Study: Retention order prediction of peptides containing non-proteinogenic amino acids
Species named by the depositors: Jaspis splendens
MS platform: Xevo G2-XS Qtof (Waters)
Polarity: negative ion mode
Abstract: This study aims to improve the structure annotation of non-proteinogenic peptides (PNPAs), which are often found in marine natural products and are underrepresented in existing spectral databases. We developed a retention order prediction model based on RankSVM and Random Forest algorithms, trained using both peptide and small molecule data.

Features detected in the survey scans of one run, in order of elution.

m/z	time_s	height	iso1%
503.105	191	3.2e2	-
503.076	191	2.6e2	-
375.003	191	3.2e2	-
138.026	191	2.4e2	-
145.929	192	3.7e2	-
102.950	192	2.7e2	-
116.927	192	2.4e2	-
374.990	193	4.9e2	-
603.041	193	2.7e2	-
145.929	193	2.6e2	-
547.079	194	4.1e2	-
548.075	194	2.5e2	-
547.058	194	3.4e2	44
300.060	194	2.5e2	-
145.933	195	3.2e2	-
519.076	195	2.4e2	-
547.073	195	3.4e2	-
101.941	195	2.9e2	-
495.110	196	2.8e2	-
116.927	196	3.0e2	-
300.046	196	3.2e2	-
523.102	196	5.7e2	-
145.931	198	3.7e2	-
116.928	198	3.0e2	-
523.092	198	3.0e2	-
145.936	199	3.3e2	-
256.039	200	2.9e2	-
300.048	201	2.8e2	-
300.054	201	2.4e2	-
145.936	201	3.0e2	-
145.930	201	4.3e2	-
101.938	203	2.4e2	-
299.058	203	5.9e2	-
424.034	203	2.9e2	-
301.047	203	2.8e2	-
146.941	203	2.6e2	-
101.940	204	2.6e2	-
358.029	204	2.6e2	-
101.939	205	2.3e2	-
177.022	206	5.6e2	-
